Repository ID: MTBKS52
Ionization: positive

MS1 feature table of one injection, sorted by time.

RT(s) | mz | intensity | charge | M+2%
1117 | 157.979 | 7.1e0 | - | -
1119 | 263.868 | 2.1e1 | - | -
1119 | 135.950 | 2.2e1 | - | -
1119 | 125.963 | 4.1e0 | - | -
1119 | 201.010 | 3.0e0 | - | -
1120 | 276.898 | 6.1e0 | - | -
1121 | 408.791 | 2.0e1 | - | -
1121 | 102.950 | 3.0e0 | - | -
1121 | 102.015 | 2.0e0 | - | -
1122 | 147.942 | 5.1e0 | - | -
1122 | 100.510 | 2.0e0 | - | -
1123 | 512.840 | 5.1e0 | - | -
1124 | 146.939 | 1.9e1 | - | -
1124 | 101.969 | 5.1e0 | - | -
1125 | 158.001 | 8.1e0 | - | -
1125 | 149.951 | 6.1e0 | - | -
1125 | 115.966 | 6.1e0 | - | -
1126 | 137.958 | 6.1e0 | - | -
1127 | 135.946 | 2.4e1 | - | -
1127 | 453.786 | 7.1e0 | - | -
1128 | 140.955 | 6.1e0 | - | -
1129 | 117.937 | 3.1e1 | - | -
1129 | 191.935 | 6.1e0 | - | -
1130 | 143.962 | 3.0e1 | - | -
1130 | 135.943 | 2.6e1 | - | -
1130 | 129.961 | 6.1e0 | - | -
1130 | 114.971 | 1.4e1 | - | -
1130 | 453.776 | 9.1e0 | - | -
1131 | 182.982 | 1.5e1 | - | -
1131 | 294.862 | 2.0e0 | - | -
1131 | 146.943 | 2.0e1 | - | -
1131 | 131.968 | 4.1e0 | - | -
1131 | 128.031 | 4.1e0 | - | -
1132 | 263.871 | 1.7e1 | - | -
1132 | 161.981 | 3.0e0 | - | -
1132 | 193.923 | 7.1e0 | - | -
1133 | 118.946 | 3.5e1 | - | -
1133 | 106.992 | 3.0e0 | - | -
1133 | 125.969 | 3.0e0 | - | -
1134 | 186.958 | 3.0e1 | - | -
1134 | 102.013 | 3.0e0 | - | -
1136 | 115.972 | 4.3e0 | - | -
1137 | 145.934 | 3.6e1 | - | -
1138 | 258.889 | 1.7e1 | - | -
1138 | 135.948 | 3.5e1 | - | -
1138 | 140.991 | 6.1e0 | - | -
1138 | 126.950 | 3.0e0 | - | -
1139 | 408.780 | 1.1e1 | - | -
1139 | 275.888 | 6.1e0 | - | -
1139 | 145.931 | 3.5e1 | - | -
1139 | 142.967 | 2.1e1 | - | -
1139 | 139.964 | 1.9e1 | - | -
1139 | 310.864 | 6.1e0 | - | -
1140 | 117.936 | 2.9e1 | - | -
1140 | 263.869 | 1.8e1 | - | -
1140 | 238.956 | 3.0e0 | - | -
1140 | 453.776 | 1.1e1 | - | -
1140 | 114.963 | 1.1e1 | - | -
1140 | 184.986 | 7.1e0 | - | -
1141 | 139.969 | 2.4e1 | - | -
1141 | 107.949 | 1.2e1 | - | -
1141 | 115.966 | 5.8e0 | - | -
1141 | 105.936 | 3.0e0 | - | -
1143 | 186.964 | 3.2e1 | - | -
1143 | 163.946 | 1.4e1 | - | -
1143 | 149.954 | 1.3e1 | - | -
1143 | 140.957 | 5.3e0 | - | -
1143 | 138.972 | 4.1e0 | - | -
1143 | 338.842 | 3.0e0 | - | -
1144 | 136.961 | 3.0e0 | - | -
1145 | 143.960 | 3.4e1 | - | -
1145 | 182.970 | 2.0e1 | - | -
1145 | 159.965 | 1.4e1 | - | -
1147 | 139.025 | 4.1e0 | - | -
1147 | 143.963 | 3.5e1 | - | -
1147 | 112.959 | 9.1e0 | - | -
1148 | 154.969 | 6.1e0 | - | -
1148 | 126.970 | 5.4e0 | - | -
1148 | 140.961 | 5.1e0 | - | -
1148 | 185.982 | 3.0e0 | - | -
1149 | 102.088 | 4.1e0 | - | -
1149 | 242.890 | 4.1e0 | - | -
1150 | 182.969 | 1.3e1 | - | -
1150 | 186.964 | 2.7e1 | - | -
1150 | 149.954 | 6.1e0 | - | -
1150 | 137.972 | 4.1e0 | - | -
1151 | 158.000 | 9.1e0 | - | -
1152 | 141.004 | 8.6e0 | - | -
1152 | 262.867 | 8.1e0 | - | -
1153 | 143.960 | 3.2e1 | - | -
1153 | 100.940 | 5.1e0 | - | -
1154 | 118.943 | 3.7e1 | - | -
1156 | 100.935 | 1.1e1 | - | -
1156 | 246.869 | 8.7e0 | - | -
1156 | 105.932 | 3.0e0 | - | -
1156 | 117.935 | 2.7e1 | - | -
1156 | 128.033 | 4.1e0 | - | -
1156 | 129.036 | 3.0e0 | - | -
1157 | 262.862 | 1.2e1 | - | -
1158 | 135.945 | 2.8e1 | - | -
1158 | 246.861 | 7.1e0 | - | -
1160 | 107.951 | 1.6e1 | - | -
1160 | 155.013 | 3.0e0 | - | -
1161 | 118.945 | 3.7e1 | - | -
1161 | 159.964 | 1.7e1 | - | -
1161 | 116.954 | 3.0e0 | - | -
1162 | 146.940 | 1.8e1 | - | -
1163 | 163.946 | 1.9e1 | - | -
1163 | 100.931 | 5.1e0 | - | -
1164 | 118.943 | 2.6e1 | - | -
1165 | 107.954 | 1.5e1 | - | -
1165 | 105.951 | 3.0e0 | - | -
1166 | 112.954 | 1.0e1 | - | -
1167 | 111.976 | 1.0e1 | - | -
